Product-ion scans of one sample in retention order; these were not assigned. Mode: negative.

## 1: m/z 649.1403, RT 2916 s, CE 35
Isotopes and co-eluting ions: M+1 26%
285.0197 5%
298.9827 5%
336.9756 7%
347.4088 7%
371.3530 7%
473.3535 6%
502.9867 13%
508.3624 6%
524.4838 14%
526.4327 9%
529.1423 5%
605.2780 100%
607.2532 5%
613.5946 20%
631.2036 24%

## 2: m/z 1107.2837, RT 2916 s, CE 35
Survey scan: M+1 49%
367.1585 19%
559.2792 31%
628.8414 28%
667.6388 68%
679.3187 34%
680.4706 10%
774.4481 54%
842.4037 48%
870.5082 9%
928.4443 34%
930.5656 68%
931.9819 100%
947.5089 32%
1063.3799 64%
1064.8877 85%

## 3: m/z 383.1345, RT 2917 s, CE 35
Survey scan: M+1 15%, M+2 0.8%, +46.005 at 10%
163.9499 26%
179.0102 100%

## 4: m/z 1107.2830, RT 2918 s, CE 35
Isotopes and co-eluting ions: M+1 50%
439.2142 61%
585.9421 22%
765.3210 65%
805.5537 27%
1034.8279 34%
1063.6482 10%
1064.6600 27%
1075.4963 61%
1088.0720 100%

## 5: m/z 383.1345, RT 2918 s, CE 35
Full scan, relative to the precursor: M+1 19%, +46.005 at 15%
163.9651 27%
179.1019 100%

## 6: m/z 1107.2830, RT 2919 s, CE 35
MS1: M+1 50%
767.2863 59%
930.2681 23%
933.5894 100%
967.3606 24%
1061.0065 64%
1065.8408 21%
1080.4187 22%
1090.7007 43%
1091.3208 46%

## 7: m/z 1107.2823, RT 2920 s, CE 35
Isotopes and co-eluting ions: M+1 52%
600.6486 6%
771.4005 8%
901.4740 17%
933.5918 5%
971.2469 8%
975.8323 38%
1030.5898 9%
1065.4854 78%
1084.0785 100%
1091.3317 32%

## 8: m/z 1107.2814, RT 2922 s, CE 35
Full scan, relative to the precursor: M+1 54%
447.4930 11%
469.0791 9%
745.2545 9%
932.4983 13%
933.3217 35%
969.5754 30%
988.4968 11%
1022.8916 31%
1064.6260 5%
1065.6312 100%
1072.9678 17%

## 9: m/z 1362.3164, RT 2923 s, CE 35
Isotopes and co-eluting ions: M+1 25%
1197.4841 100%

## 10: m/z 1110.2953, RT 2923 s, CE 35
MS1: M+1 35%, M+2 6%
432.3452 29%
499.5806 7%
891.5605 8%
915.6456 23%
919.0416 19%
933.3885 42%
934.6598 100%
948.2782 13%
990.5253 23%
1031.2804 24%
1049.9591 5%
1066.4443 39%
1091.5500 16%

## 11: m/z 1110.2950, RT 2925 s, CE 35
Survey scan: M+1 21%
449.4163 26%
500.3753 13%
583.7021 15%
685.5891 32%
705.5310 13%
933.3589 31%
934.6333 100%
1044.7948 24%
1065.5989 39%
1066.3519 8%
1091.1996 19%

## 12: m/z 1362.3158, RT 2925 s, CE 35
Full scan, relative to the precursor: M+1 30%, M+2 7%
1273.2473 100%

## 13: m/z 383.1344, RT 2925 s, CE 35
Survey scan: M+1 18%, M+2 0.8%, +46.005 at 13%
163.9772 27%
165.0682 21%
179.0502 100%
180.0364 90%

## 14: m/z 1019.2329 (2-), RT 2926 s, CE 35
339.1708 24%
429.2750 5%
455.3168 5%
563.1307 16%
587.0834 100%
605.5858 10%
631.4224 14%
635.2627 60%
843.3580 54%
844.6447 15%
921.6461 12%
939.6721 5%
975.3682 99%
975.9775 12%
987.3329 9%

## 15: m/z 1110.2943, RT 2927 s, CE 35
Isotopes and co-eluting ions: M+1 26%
519.5594 51%
596.1786 11%
758.2533 27%
933.5680 100%
934.5474 93%
982.9497 21%
1029.8463 70%
1048.4421 28%
1066.4200 92%
1080.2930 35%
1092.5708 36%

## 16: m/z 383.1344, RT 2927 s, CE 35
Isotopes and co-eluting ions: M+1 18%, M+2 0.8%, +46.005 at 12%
163.9944 26%
165.0944 21%
179.0327 100%
180.0526 97%

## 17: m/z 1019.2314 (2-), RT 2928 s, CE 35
339.3181 21%
587.2899 15%
605.3477 10%
631.4138 27%
635.1577 57%
678.7842 33%
843.5955 60%
857.7784 19%
867.2891 10%
975.5203 100%
1001.5432 34%

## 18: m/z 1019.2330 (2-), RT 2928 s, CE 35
339.4229 56%
355.6210 31%
563.3903 36%
587.4536 33%
597.3527 16%
631.2924 34%
634.8453 46%
635.4862 41%
661.4320 34%
679.0251 19%
681.3652 24%
714.8797 11%
842.7396 32%
843.7019 100%
856.9210 10%
930.2218 37%
975.4028 81%
1001.4100 28%

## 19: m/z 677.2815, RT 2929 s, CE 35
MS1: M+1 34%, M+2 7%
520.3969 10%
585.3879 29%
617.3162 71%
627.4157 15%
645.2673 100%
659.3318 21%

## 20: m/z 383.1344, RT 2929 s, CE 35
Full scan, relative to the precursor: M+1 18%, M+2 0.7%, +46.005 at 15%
163.9829 31%
164.9637 25%
179.0249 96%
180.0820 100%

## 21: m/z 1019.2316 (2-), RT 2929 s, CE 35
339.5095 20%
431.2993 16%
563.3298 89%
587.1138 77%
593.3394 24%
604.0735 11%
631.1644 42%
635.2428 100%
636.0078 14%
695.2889 11%
843.6805 30%
863.9867 23%
887.5544 13%
933.7019 19%
975.2906 78%
975.9373 16%
1001.0966 16%
1531.8002 44%

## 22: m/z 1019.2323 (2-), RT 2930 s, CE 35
493.3900 11%
563.3112 31%
569.2791 12%
605.3967 59%
631.2949 62%
635.7371 30%
637.4991 5%
843.5809 100%
881.2919 9%
975.3958 85%
997.0605 11%
1001.3958 10%

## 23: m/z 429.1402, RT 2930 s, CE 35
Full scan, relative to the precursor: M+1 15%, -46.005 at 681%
240.8494 8%
257.0905 9%
274.2098 5%
285.2399 20%
309.1017 9%
313.1837 17%
324.1403 5%
337.6628 5%
341.2646 21%
349.3287 9%
351.3558 7%
369.2113 10%
371.1901 5%
383.0666 100%
385.3866 40%
387.0832 6%
410.6982 53%
411.4864 38%

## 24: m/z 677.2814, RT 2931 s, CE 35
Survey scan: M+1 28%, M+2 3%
520.3165 8%
585.3678 20%
617.2702 73%
627.4095 14%
645.3950 100%
659.2801 25%

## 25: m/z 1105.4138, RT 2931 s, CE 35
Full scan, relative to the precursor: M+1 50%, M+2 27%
744.0204 4%
800.0413 8%
894.2805 6%
962.1750 7%
976.2434 12%
1066.0610 6%
1086.0961 100%

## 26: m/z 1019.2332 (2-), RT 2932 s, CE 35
426.5529 15%
444.2948 8%
473.5909 10%
535.7322 12%
587.0128 7%
635.3707 34%
693.4888 16%
719.1581 17%
795.2379 7%
814.6677 24%
825.3118 13%
839.6627 8%
843.3822 100%
881.5072 9%
930.5237 16%
975.3542 30%
1000.4902 33%
1001.5981 15%

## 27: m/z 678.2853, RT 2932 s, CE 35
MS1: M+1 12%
521.2688 6%
585.2856 10%
586.3270 24%
617.3467 31%
618.3859 62%
628.3762 14%
645.4663 37%
646.4673 100%
659.4545 9%
660.3986 30%

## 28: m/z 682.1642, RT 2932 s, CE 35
636.1932 9%
637.2260 21%
638.2200 100%
649.3532 6%

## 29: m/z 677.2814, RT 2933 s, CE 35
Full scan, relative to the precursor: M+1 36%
520.3284 7%
585.3901 18%
617.3342 64%
627.3437 15%
645.4042 100%
659.3246 25%

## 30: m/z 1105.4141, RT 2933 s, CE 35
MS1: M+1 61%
603.3711 4%
644.2415 4%
1086.0292 100%
1087.3523 5%

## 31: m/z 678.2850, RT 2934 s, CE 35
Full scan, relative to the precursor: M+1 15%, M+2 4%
521.2741 6%
585.6155 12%
586.3742 17%
617.3235 44%
618.3807 69%
627.4537 5%
628.4119 16%
645.2877 60%
646.3434 100%
659.2932 16%
660.3742 32%

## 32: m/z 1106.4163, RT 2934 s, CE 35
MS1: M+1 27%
544.0158 5%
644.2644 5%
756.1673 7%
1065.8633 8%
1086.1102 100%

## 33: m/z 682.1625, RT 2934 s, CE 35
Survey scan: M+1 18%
636.1583 7%
637.4251 9%
638.2487 100%
649.4302 6%

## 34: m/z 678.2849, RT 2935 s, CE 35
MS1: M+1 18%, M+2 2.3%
520.2624 5%
521.3729 5%
585.3318 10%
586.4033 19%
617.3776 39%
618.3321 73%
627.4008 6%
628.3725 18%
645.3394 46%
646.2939 100%
659.3199 9%
660.2860 22%

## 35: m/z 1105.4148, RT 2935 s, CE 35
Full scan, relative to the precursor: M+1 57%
506.3372 7%
821.7094 5%
907.5405 8%
929.3887 5%
1066.1322 8%
1085.9663 100%
1090.4924 10%

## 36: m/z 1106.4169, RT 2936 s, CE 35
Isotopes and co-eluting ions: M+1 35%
441.3241 7%
533.0229 10%
556.4998 14%
875.3607 4%
908.7405 11%
959.0719 10%
1062.5056 11%
1066.1494 13%
1067.5051 5%
1073.2883 14%
1085.6050 24%
1086.2352 100%
1087.3062 17%
1089.6685 6%

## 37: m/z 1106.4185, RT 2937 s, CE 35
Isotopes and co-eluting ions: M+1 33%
426.0892 6%
547.9716 6%
744.1512 5%
745.3065 10%
794.7652 5%
843.9595 7%
854.3252 6%
874.0354 10%
929.0239 7%
1062.7539 17%
1065.9471 6%
1084.0435 10%
1086.0181 100%
1087.0066 8%
1088.1049 10%

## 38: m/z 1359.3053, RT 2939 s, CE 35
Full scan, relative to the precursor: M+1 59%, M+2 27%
1340.2570 100%

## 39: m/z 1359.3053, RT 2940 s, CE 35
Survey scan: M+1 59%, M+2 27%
634.9690 25%
678.9428 100%
1094.2593 63%
1179.3159 17%

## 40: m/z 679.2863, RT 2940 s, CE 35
618.2632 19%
619.3737 4%
635.2356 100%
646.3560 22%
647.2926 6%
660.2603 6%

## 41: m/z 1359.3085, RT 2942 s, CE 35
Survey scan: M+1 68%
575.4617 100%
593.5303 25%
635.2435 90%
678.5486 22%
679.1661 20%
1315.6780 28%

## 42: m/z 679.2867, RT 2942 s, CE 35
618.3283 19%
619.3652 5%
635.2322 100%
646.3626 26%
647.4307 9%
660.2704 6%

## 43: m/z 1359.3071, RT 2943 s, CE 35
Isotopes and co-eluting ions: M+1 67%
575.3161 52%
635.0652 100%
635.7811 73%

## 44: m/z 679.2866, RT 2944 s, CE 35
586.2541 6%
618.3065 31%
619.3365 6%
628.2674 6%
635.2159 100%
646.3520 35%
647.4056 11%
660.2285 9%

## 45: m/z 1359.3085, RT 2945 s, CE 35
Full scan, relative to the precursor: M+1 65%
575.1097 13%
593.0752 19%
594.4324 9%
635.1929 100%
636.3802 58%
679.5694 11%
698.6523 13%
1272.2275 4%
1311.5134 6%

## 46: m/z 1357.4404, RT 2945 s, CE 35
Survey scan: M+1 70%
932.8113 54%
1267.2672 100%

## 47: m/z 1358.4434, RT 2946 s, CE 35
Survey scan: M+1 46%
1321.4008 100%

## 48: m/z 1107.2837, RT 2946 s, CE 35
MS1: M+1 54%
325.6642 100%
470.4385 26%
537.2613 73%
580.2651 27%
584.3848 59%
719.3711 36%
798.5604 57%
903.1672 37%
945.1804 32%
979.7539 74%
1025.0232 15%
1087.2292 54%
1088.4165 12%
1089.0757 43%

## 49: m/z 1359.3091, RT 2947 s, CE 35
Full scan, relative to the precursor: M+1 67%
442.3353 17%
593.2621 49%
594.2605 6%
635.3403 100%
636.1333 80%
679.3189 20%
680.0005 11%
1308.2140 6%

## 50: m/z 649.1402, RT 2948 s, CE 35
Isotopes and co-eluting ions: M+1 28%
472.4142 7%
473.3334 17%
491.5186 8%
492.6929 7%
511.2632 11%
517.0092 6%
537.0717 6%
586.6213 7%
588.2641 21%
589.3345 100%
602.6839 7%
607.2228 43%
612.7057 9%
613.3802 17%
616.4742 8%
627.8486 6%
630.2314 21%
631.4128 42%

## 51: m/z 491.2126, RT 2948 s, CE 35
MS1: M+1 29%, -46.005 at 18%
445.2252 100%

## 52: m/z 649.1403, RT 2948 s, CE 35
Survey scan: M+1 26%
473.4250 11%
491.3806 7%
492.3989 7%
571.3811 6%
587.3730 24%
588.3220 51%
589.3607 100%
605.1630 31%
606.1263 12%
607.2507 64%
613.2474 12%
630.2552 15%
631.3498 33%

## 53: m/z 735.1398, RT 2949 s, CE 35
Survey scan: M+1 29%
647.1868 100%

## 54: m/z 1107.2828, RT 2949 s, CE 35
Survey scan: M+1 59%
458.3955 100%
486.1329 15%
529.2806 31%
644.9440 28%
679.5563 35%
705.6170 37%
780.8004 24%
822.2699 8%
895.2852 40%
931.3929 88%
1045.6327 15%
1089.6321 44%

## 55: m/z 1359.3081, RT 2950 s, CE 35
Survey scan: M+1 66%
575.0734 26%
593.0754 16%
594.2945 15%
635.1671 100%
636.2343 84%
678.8585 28%
679.9647 20%
1271.2767 4%
1315.0332 6%
1315.8162 9%
1324.8435 11%
1343.3624 13%

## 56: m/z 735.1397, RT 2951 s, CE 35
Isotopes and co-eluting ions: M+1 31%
647.2073 100%

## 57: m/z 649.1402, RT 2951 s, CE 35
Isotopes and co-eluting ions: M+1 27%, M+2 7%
270.2463 4%
298.8323 9%
471.3497 4%
473.2986 10%
528.9567 5%
545.2110 6%
587.5427 19%
588.2643 49%
589.1348 100%
589.7651 16%
606.4815 24%
607.3640 45%
612.2870 9%
613.4060 9%
616.4343 5%
630.5533 23%
631.3867 27%

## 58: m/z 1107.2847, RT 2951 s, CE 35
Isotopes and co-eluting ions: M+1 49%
469.4114 11%
487.3147 7%
489.4282 6%
600.1716 57%
650.5820 6%
807.4612 5%
837.2106 8%
875.9957 4%
898.3771 10%
902.2056 100%
931.6910 10%
961.6873 8%
963.3407 14%
1002.5345 43%
1063.6567 27%
1085.1465 35%
1087.3186 23%
1089.2355 20%

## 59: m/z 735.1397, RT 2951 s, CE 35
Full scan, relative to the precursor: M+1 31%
648.1686 100%

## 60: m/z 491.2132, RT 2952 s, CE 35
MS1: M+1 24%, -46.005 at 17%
445.3144 100%

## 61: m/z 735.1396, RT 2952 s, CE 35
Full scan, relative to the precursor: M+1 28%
647.2184 100%

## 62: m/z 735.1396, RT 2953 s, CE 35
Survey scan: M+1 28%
591.3640 5%
647.2761 13%
648.2213 100%

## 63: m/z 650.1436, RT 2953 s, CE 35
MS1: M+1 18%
587.9582 11%
588.5852 10%
589.2602 35%
590.3364 100%
606.3550 28%
607.3780 15%
608.3937 45%
614.2736 7%
631.4935 5%
632.2811 19%

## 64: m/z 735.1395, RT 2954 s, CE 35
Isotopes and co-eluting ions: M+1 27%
647.6821 37%
648.2938 100%

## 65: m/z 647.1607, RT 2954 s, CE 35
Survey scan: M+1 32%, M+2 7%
587.2630 100%
605.2473 35%

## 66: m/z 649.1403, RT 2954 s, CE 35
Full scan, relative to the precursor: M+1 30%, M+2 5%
587.3409 6%
588.4263 24%
589.2304 100%
590.2581 63%
605.5123 8%
606.2813 34%
607.2970 40%
608.3574 31%
631.2686 9%
632.3160 14%

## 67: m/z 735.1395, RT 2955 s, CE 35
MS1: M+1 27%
647.2470 9%
649.1529 100%

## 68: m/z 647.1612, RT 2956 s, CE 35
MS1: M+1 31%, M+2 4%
587.2637 100%
605.2294 34%

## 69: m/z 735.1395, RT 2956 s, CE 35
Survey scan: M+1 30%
647.2542 11%
648.2941 18%
649.2111 100%

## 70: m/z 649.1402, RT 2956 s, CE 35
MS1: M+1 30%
473.5306 4%
588.3206 16%
589.3317 31%
590.3218 100%
606.2687 5%
607.3763 13%
608.3369 40%

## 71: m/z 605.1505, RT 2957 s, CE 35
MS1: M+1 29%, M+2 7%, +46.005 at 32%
269.0892 100%
311.1324 5%
443.2785 6%
473.2125 32%
545.2817 37%
563.2502 61%

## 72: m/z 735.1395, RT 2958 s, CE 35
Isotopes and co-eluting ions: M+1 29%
647.3015 10%
648.3902 15%
649.2866 100%

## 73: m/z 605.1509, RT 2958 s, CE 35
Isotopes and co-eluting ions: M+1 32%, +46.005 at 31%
269.0299 100%
311.1072 5%
443.3125 5%
473.2159 30%
545.3289 35%
563.1935 60%

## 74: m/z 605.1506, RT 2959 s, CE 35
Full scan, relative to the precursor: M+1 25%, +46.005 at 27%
269.0790 100%
311.0693 4%
443.2797 6%
473.2362 31%
545.2274 37%
563.2043 52%

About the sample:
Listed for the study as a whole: Petroselinum crispum, blank sample
Acquired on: LTQ-FT (Thermo Fisher Scientific)
Run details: treatment: cultivation shelf grown; tissue: shoot; cultivar: Paramount
Project: LC-MS analysis of parsley
Repository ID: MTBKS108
